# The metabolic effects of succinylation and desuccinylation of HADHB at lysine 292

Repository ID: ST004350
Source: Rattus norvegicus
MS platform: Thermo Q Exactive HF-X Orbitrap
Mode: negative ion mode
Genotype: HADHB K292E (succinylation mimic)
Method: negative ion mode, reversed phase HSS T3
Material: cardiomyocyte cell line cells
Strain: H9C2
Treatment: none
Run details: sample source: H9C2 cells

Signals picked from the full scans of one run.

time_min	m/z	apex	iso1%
0.20	98.024	7.5e6	-
0.20	83.024	5.4e6	-
0.29	88.039	7.8e6	-
0.30	87.008	1.2e7	-
0.40	88.039	7.9e6	-
0.45	89.023	4.5e7	-
0.54	87.008	1.2e7	-
0.58	201.024	2.5e7	16
0.59	88.039	6.4e6	-
0.61	283.028	6.2e6	-
0.64	447.035	9.1e6	29
0.65	305.022	2.9e8	8
0.65	387.027	2.5e8	12
0.65	223.019	2.2e8	7
0.65	469.026	1.8e8	14
0.65	551.035	1.4e8	16
0.65	633.036	1.1e8	18
0.65	715.035	8.3e7	20
0.65	797.043	4.6e7	-
0.65	649.011	1.1e7	-
0.65	567.002	9.8e6	-
0.65	485.000	9.3e6	-
0.65	320.996	7.8e6	-
0.65	731.010	7.2e6	-
0.65	838.044	5.2e6	-
0.66	141.016	1.0e9	4
0.66	127.000	6.7e6	-
0.68	364.960	5.4e7	-
0.68	402.995	3.6e7	7
0.69	96.969	2.0e9	-
0.69	78.958	3.6e8	-
0.69	178.972	2.5e8	-
0.69	216.928	1.6e8	-
0.69	282.958	7.2e7	-
0.69	156.990	1.5e7	-
0.70	236.931	3.5e7	-
0.70	274.888	1.8e7	-
0.70	198.975	1.2e7	-
0.70	238.928	1.0e7	-
0.70	280.978	9.7e6	-
0.71	116.971	1.5e8	-
0.71	118.968	5.4e7	-
0.71	352.781	2.3e7	-
0.71	292.828	2.0e7	-
0.71	294.823	1.9e7	-
0.71	350.784	1.9e7	-
0.71	316.890	1.2e7	-
0.71	314.892	1.1e7	-
0.71	296.822	6.1e6	-
0.73	292.844	3.9e7	-
0.73	290.848	3.0e7	-
0.73	232.890	2.5e7	-
0.73	234.887	2.4e7	-
0.73	348.807	1.5e7	-
0.73	174.930	1.2e7	-
0.73	470.696	9.5e6	-
0.73	528.652	7.7e6	-
0.73	236.884	7.6e6	-
0.73	374.852	6.6e6	-
0.73	372.851	5.7e6	-
0.74	92.927	1.0e9	-
0.74	94.924	6.6e8	-
0.74	150.885	1.1e8	-
0.74	152.883	1.1e8	-
0.74	96.921	1.1e8	-
0.74	208.844	5.6e7	-
0.74	272.795	2.5e7	-
0.74	108.901	2.0e7	-
0.74	294.842	1.9e7	-
0.74	350.805	1.8e7	-
0.74	284.775	1.7e7	-
0.74	110.898	1.4e7	-
0.74	286.772	1.2e7	-
0.74	352.802	1.1e7	-
0.74	282.777	1.1e7	-
0.74	342.733	8.0e6	-
0.74	354.777	7.9e6	-
0.74	176.927	7.3e6	-
0.74	344.731	7.0e6	-
0.74	578.561	6.7e6	-
0.74	486.665	6.3e6	-
0.74	460.646	5.3e6	-
0.75	268.801	1.2e8	-
0.75	270.797	7.6e7	-
0.75	210.841	7.1e7	-
0.75	266.804	7.1e7	-
0.75	326.759	4.2e7	-
0.75	154.880	3.9e7	-
0.75	328.756	3.6e7	-
0.75	295.049	3.1e7	11
0.75	324.761	2.1e7	-
0.75	226.815	8.0e6	-
0.75	576.564	6.4e6	-
0.75	224.819	6.3e6	-
0.75	484.666	5.6e6	-
0.76	215.032	1.2e8	8
0.76	212.839	3.7e7	-
0.76	388.757	2.4e7	-
0.76	444.674	1.9e7	-
0.76	442.675	1.9e7	-
0.76	386.716	1.9e7	-
0.76	384.716	1.8e7	-
0.76	386.761	1.7e7	-
0.76	502.632	1.6e7	14
0.76	390.757	1.6e7	-
0.76	330.755	1.5e7	-
0.76	560.593	1.5e7	-
0.76	562.586	1.4e7	-
0.76	500.636	1.2e7	27
0.76	446.671	1.2e7	-
0.76	388.713	1.1e7	-
0.76	558.596	8.9e6	-
0.76	564.582	8.7e6	-
0.76	485.666	7.1e6	-
0.76	426.710	6.7e6	-
0.76	440.681	6.7e6	-
0.76	392.754	5.9e6	-
0.76	400.691	5.5e6	-
0.77	146.045	7.1e7	5
0.77	272.842	3.3e7	-
0.77	212.886	3.3e7	-
0.77	270.845	3.1e7	-
0.77	132.945	3.1e7	-
0.77	330.800	2.9e7	-
0.77	214.883	2.2e7	-
0.77	328.803	2.2e7	-
0.77	332.798	1.4e7	-
0.77	418.110	1.4e7	13
0.77	274.839	1.2e7	-
0.77	134.942	1.1e7	-
0.77	204.004	1.0e7	-
0.77	382.719	7.8e6	-
0.77	506.672	7.6e6	-
0.77	504.677	6.4e6	-
0.77	139.983	6.2e6	-
0.77	448.669	5.4e6	-
0.77	130.061	5.3e6	-
0.79	128.034	9.7e7	8
0.79	78.958	6.0e7	-
0.79	306.077	3.9e7	-
0.79	87.008	2.3e7	-
0.79	410.740	1.2e7	-
0.79	328.059	8.5e6	-
0.79	412.736	8.5e6	-
0.79	448.714	6.8e6	-
0.79	446.717	6.4e6	-
0.79	611.144	5.7e6	-
0.80	185.993	1.1e7	-
0.80	408.741	6.5e6	-
0.80	151.062	5.5e6	-
0.81	116.070	7.4e6	-
0.81	130.086	7.1e6	-
0.81	137.130	5.5e6	-
0.82	116.971	8.6e7	3
0.82	292.844	1.8e7	-
0.82	198.975	6.1e6	-
0.82	314.892	5.9e6	-
0.82	256.934	5.6e6	-
0.84	141.016	5.1e7	5
0.84	119.034	1.5e7	-
0.84	178.972	1.5e7	-
0.84	316.890	6.3e6	-
0.84	171.027	5.8e6	-
0.85	89.023	2.5e8	4
0.85	146.982	2.6e7	-
0.85	148.979	8.3e6	-
0.86	94.989	9.7e6	-
0.87	526.656	8.9e6	30
0.90	96.986	5.2e6	-
0.94	295.048	2.6e7	9
0.94	104.034	6.6e6	-
0.94	101.023	5.3e6	-
0.95	215.032	1.5e8	6
0.95	237.091	1.0e8	10
0.95	124.006	7.0e7	2
0.95	160.841	5.0e7	-
0.95	162.838	4.8e7	-
0.95	118.050	2.7e7	-
0.95	145.061	2.2e7	-
0.95	402.994	1.7e7	-
0.95	164.835	1.6e7	-
0.95	88.039	1.4e7	-
0.95	181.965	9.3e6	-
0.95	240.977	8.7e6	-
0.95	505.988	8.6e6	-
0.95	168.042	7.2e6	-
0.95	117.018	5.4e6	-
0.95	140.011	5.2e6	-
0.96	146.045	1.3e8	6
0.96	132.029	3.5e7	-
0.96	357.049	1.1e7	-
0.96	135.048	9.6e6	-
0.96	335.068	8.9e6	-
0.96	243.966	8.4e6	-
0.96	418.110	8.3e6	20
0.96	277.033	7.6e6	-
0.96	102.055	6.7e6	-
0.96	139.983	5.8e6	-
0.97	78.958	2.0e8	-
0.97	195.051	1.5e7	-
